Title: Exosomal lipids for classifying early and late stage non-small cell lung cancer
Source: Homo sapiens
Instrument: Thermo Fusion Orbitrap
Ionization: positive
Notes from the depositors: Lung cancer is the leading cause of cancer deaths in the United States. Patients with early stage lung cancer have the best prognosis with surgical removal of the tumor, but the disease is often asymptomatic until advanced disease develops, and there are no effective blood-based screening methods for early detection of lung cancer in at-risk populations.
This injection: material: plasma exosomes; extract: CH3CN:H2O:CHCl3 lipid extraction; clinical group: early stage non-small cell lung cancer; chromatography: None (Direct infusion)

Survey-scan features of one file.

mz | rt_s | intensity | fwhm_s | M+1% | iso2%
368.425 | 47 | 3.8e6 | 32 | - | -
195.123 | 47 | 1.2e6 | 48 | - | -
372.347 | 47 | 1.9e5 | 32 | - | -
666.640 | 52 | 1.8e5 | 38 | - | -
452.386 | 52 | 4.3e4 | 22 | - | -
681.420 | 57 | 7.1e5 | 38 | 44 | 33
728.632 | 57 | 6.7e4 | 27 | - | -
740.669 | 57 | 5.0e4 | 27 | - | -
684.606 | 57 | 4.0e4 | 32 | - | -
173.450 | 63 | 1.5e5 | 43 | - | -
696.686 | 63 | 8.6e4 | 65 | 38 | -
668.655 | 63 | 6.8e4 | 65 | - | -
712.637 | 63 | 6.3e4 | 27 | - | -
654.640 | 63 | 5.2e4 | 22 | - | -
796.732 | 63 | 3.6e4 | 32 | - | -
801.553 | 63 | 3.3e4 | 32 | - | -
682.671 | 68 | 7.1e4 | 32 | - | -
768.700 | 68 | 5.6e4 | 22 | - | -
425.286 | 68 | 3.3e4 | 27 | - | -
701.410 | 74 | 9.5e5 | 75 | - | -
696.607 | 74 | 1.9e5 | 75 | - | -
725.721 | 74 | 3.7e4 | 22 | - | -
362.926 | 79 | 1.1e5 | 43 | - | -
702.863 | 79 | 6.8e4 | 27 | - | -
689.555 | 79 | 3.3e4 | 38 | - | -
780.552 | 79 | 3.2e4 | 32 | - | -
687.548 | 84 | 3.4e5 | 75 | - | -
566.889 | 84 | 1.5e5 | 43 | - | -
498.901 | 84 | 1.4e5 | 43 | - | -
718.837 | 84 | 7.4e4 | 38 | - | -
205.159 | 90 | 5.3e4 | 70 | - | -
921.731 | 90 | 4.7e4 | 43 | - | -
271.319 | 90 | 3.6e4 | 59 | - | -
702.413 | 95 | 4.3e5 | 75 | - | -
315.309 | 95 | 4.4e4 | 48 | - | -
288.290 | 101 | 3.7e6 | 65 | 17 | -
388.254 | 101 | 2.7e6 | 27 | 16 | -
244.263 | 101 | 2.2e6 | 48 | 15 | -
432.280 | 101 | 2.2e6 | 27 | 19 | -
429.240 | 101 | 1.4e6 | 75 | 30 | -
316.321 | 101 | 1.1e6 | 59 | 20 | -
300.202 | 101 | 1.1e6 | 27 | 11 | -
520.333 | 101 | 9.5e5 | 27 | 23 | -
272.295 | 101 | 8.8e5 | 43 | 16 | -
327.201 | 101 | 8.1e5 | 27 | 14 | -
564.359 | 101 | 5.6e5 | 32 | 29 | -
304.285 | 101 | 4.6e5 | 32 | - | -
604.354 | 101 | 3.7e5 | 27 | 29 | -
283.175 | 101 | 3.7e5 | 27 | - | -
384.223 | 101 | 2.1e5 | 27 | - | -
415.254 | 101 | 1.7e5 | 32 | - | -
302.269 | 101 | 1.2e5 | 32 | - | -
533.457 | 101 | 1.0e5 | 22 | - | -
562.343 | 101 | 1.0e5 | 27 | - | -
718.487 | 101 | 8.8e4 | 22 | - | -
586.408 | 101 | 8.7e4 | 32 | - | -
494.405 | 101 | 7.8e4 | 39 | - | -
744.510 | 101 | 7.0e4 | 38 | - | -
540.330 | 101 | 6.6e4 | 22 | - | -
446.260 | 101 | 6.1e4 | 48 | - | -
656.458 | 101 | 5.9e4 | 38 | - | -
402.270 | 101 | 5.6e4 | 54 | - | -
193.122 | 106 | 2.5e6 | 22 | - | -
344.228 | 106 | 2.1e6 | 27 | 15 | -
219.174 | 106 | 1.9e6 | 44 | 13 | -
195.102 | 106 | 1.9e6 | 38 | 10 | -
529.462 | 106 | 1.7e6 | 22 | 4 | 5
476.307 | 106 | 1.7e6 | 32 | 19 | -
221.154 | 106 | 1.7e6 | 39 | 13 | -
239.149 | 106 | 7.2e5 | 32 | - | -
209.117 | 106 | 6.5e5 | 22 | - | -
599.444 | 106 | 6.4e5 | 22 | 40 | -
530.465 | 106 | 6.1e5 | 16 | 15 | -
578.514 | 106 | 5.7e5 | 16 | 38 | -
548.504 | 106 | 5.6e5 | 16 | 33 | -
371.228 | 106 | 5.5e5 | 38 | 14 | -
560.328 | 106 | 5.2e5 | 27 | 26 | -
516.302 | 106 | 5.2e5 | 27 | 22 | -
249.185 | 106 | 4.9e5 | 22 | - | -
585.428 | 106 | 4.6e5 | 22 | 45 | -
472.275 | 106 | 4.4e5 | 27 | 27 | -
277.216 | 106 | 3.6e5 | 22 | - | -
473.399 | 106 | 3.4e5 | 16 | 35 | -
428.249 | 106 | 3.3e5 | 27 | 17 | -
564.499 | 106 | 3.0e5 | 16 | 39 | -
225.112 | 106 | 2.7e5 | 16 | - | -
608.385 | 106 | 2.6e5 | 27 | 31 | -
239.128 | 106 | 2.6e5 | 22 | - | -
272.258 | 106 | 2.5e5 | 70 | - | -
569.433 | 106 | 2.5e5 | 22 | - | -
648.380 | 106 | 2.5e5 | 32 | 47 | -
582.465 | 106 | 2.4e5 | 22 | 58 | 29
271.154 | 106 | 2.2e5 | 16 | - | -
161.096 | 106 | 2.1e5 | 33 | - | -
217.159 | 106 | 2.1e5 | 44 | - | -
603.394 | 106 | 2.0e5 | 27 | - | -
736.543 | 106 | 2.0e5 | 32 | 51 | -
627.475 | 106 | 2.0e5 | 22 | 30 | -
207.174 | 106 | 2.0e5 | 39 | - | -
191.107 | 106 | 1.9e5 | 27 | - | -
332.316 | 106 | 1.7e5 | 48 | - | -
300.290 | 106 | 1.7e5 | 32 | - | -
606.546 | 106 | 1.6e5 | 22 | - | -
253.180 | 106 | 1.6e5 | 27 | - | -
265.180 | 106 | 1.6e5 | 39 | - | -
692.406 | 106 | 1.5e5 | 27 | - | -
876.802 | 106 | 1.5e5 | 32 | - | -
567.418 | 106 | 1.4e5 | 32 | - | -
593.489 | 106 | 1.3e5 | 16 | - | -
253.143 | 106 | 1.3e5 | 22 | - | -
267.195 | 106 | 1.3e5 | 22 | - | -
582.458 | 106 | 1.3e5 | 22 | - | -
538.431 | 106 | 1.2e5 | 22 | - | -
233.154 | 106 | 1.2e5 | 22 | - | -
411.222 | 106 | 1.1e5 | 22 | - | -
569.454 | 106 | 1.1e5 | 22 | - | -
279.195 | 106 | 1.1e5 | 22 | - | -
518.317 | 106 | 1.1e5 | 43 | - | -
670.510 | 106 | 1.1e5 | 22 | - | -
281.211 | 106 | 1.0e5 | 22 | - | -
297.170 | 106 | 9.9e4 | 22 | - | -
614.418 | 106 | 9.7e4 | 22 | - | -
350.181 | 106 | 9.5e4 | 27 | - | -
309.206 | 106 | 9.5e4 | 27 | - | -
291.195 | 106 | 9.5e4 | 22 | - | -
323.170 | 106 | 9.2e4 | 32 | - | -
505.425 | 106 | 8.9e4 | 32 | - | -
295.190 | 106 | 8.9e4 | 38 | - | -
211.096 | 106 | 8.8e4 | 49 | - | -
257.138 | 106 | 8.7e4 | 22 | - | -
374.363 | 106 | 8.7e4 | 27 | - | -
207.138 | 106 | 8.6e4 | 27 | - | -
225.149 | 106 | 8.6e4 | 49 | - | -
223.096 | 106 | 8.6e4 | 22 | - | -
654.515 | 106 | 8.5e4 | 38 | - | -
295.227 | 106 | 8.5e4 | 22 | - | -
374.239 | 106 | 8.3e4 | 27 | - | -
203.143 | 106 | 8.2e4 | 33 | - | -
462.291 | 106 | 8.2e4 | 48 | - | -
309.242 | 106 | 8.1e4 | 22 | - | -
700.484 | 106 | 8.1e4 | 27 | - | -
311.222 | 106 | 8.0e4 | 22 | - | -
271.274 | 106 | 8.0e4 | 43 | - | -
906.710 | 106 | 7.8e4 | 38 | - | -
223.169 | 106 | 7.6e4 | 44 | - | -
247.169 | 106 | 7.6e4 | 38 | - | -
197.117 | 106 | 7.5e4 | 22 | - | -
724.718 | 106 | 7.5e4 | 65 | - | -
418.265 | 106 | 7.2e4 | 48 | - | -
315.136 | 106 | 6.9e4 | 54 | - | -
534.312 | 106 | 6.8e4 | 32 | - | -
696.526 | 106 | 6.8e4 | 22 | - | -
227.083 | 106 | 6.6e4 | 48 | - | -
446.296 | 106 | 6.5e4 | 22 | - | -
459.280 | 106 | 6.4e4 | 38 | - | -
674.461 | 106 | 6.4e4 | 22 | - | -
284.295 | 106 | 6.2e4 | 38 | - | -
299.162 | 106 | 6.1e4 | 43 | - | -
695.499 | 106 | 5.8e4 | 43 | - | -
606.370 | 106 | 5.7e4 | 43 | - | -
167.070 | 106 | 5.6e4 | 48 | - | -
710.702 | 106 | 5.6e4 | 59 | - | -
365.157 | 106 | 5.5e4 | 39 | - | -
402.233 | 106 | 5.5e4 | 48 | - | -
286.201 | 106 | 5.4e4 | 22 | - | -
181.122 | 106 | 5.4e4 | 55 | - | -
764.574 | 106 | 5.1e4 | 43 | - | -
514.322 | 106 | 5.1e4 | 38 | - | -
177.091 | 106 | 5.0e4 | 28 | - | -
240.232 | 106 | 4.5e4 | 65 | - | -
846.755 | 106 | 4.4e4 | 22 | - | -
202.080 | 123 | 8.3e2 | 23 | - | -
202.073 | 123 | 6.9e2 | 23 | - | -
190.073 | 123 | 5.7e2 | 23 | - | -
202.079 | 128 | 2.8e3 | 23 | - | -
215.073 | 128 | 1.6e3 | 23 | - | -
202.081 | 128 | 1.0e3 | 23 | - | -
190.065 | 128 | 9.5e2 | 23 | - | -
219.080 | 128 | 4.5e2 | 23 | - | -
205.097 | 134 | 1.2e3 | 23 | - | -
202.080 | 134 | 1.2e3 | 23 | - | -
203.087 | 134 | 8.6e2 | 23 | - | -
647.459 | 157 | 1.2e6 | 141 | 48 | 9
553.459 | 157 | 5.5e4 | 162 | - | -
669.441 | 157 | 4.6e4 | 22 | - | -
358.368 | 157 | 4.2e4 | 22 | - | -
352.898 | 157 | 3.8e4 | 27 | - | -
558.857 | 157 | 3.3e4 | 22 | - | -
685.415 | 163 | 4.9e5 | 130 | 42 | 10
270.978 | 163 | 6.9e4 | 103 | - | -
220.182 | 163 | 6.7e4 | 66 | - | -
373.098 | 163 | 6.6e4 | 178 | - | -
474.940 | 163 | 5.5e4 | 97 | - | -
467.301 | 163 | 4.3e4 | 27 | - | -
582.416 | 163 | 3.0e4 | 22 | - | -
694.832 | 163 | 2.8e4 | 27 | - | -
368.425 | 168 | 6.8e5 | 43 | 23 | -
548.504 | 168 | 4.0e5 | 178 | 37 | -
199.169 | 168 | 1.7e5 | 184 | - | -
340.394 | 168 | 7.9e4 | 43 | - | -
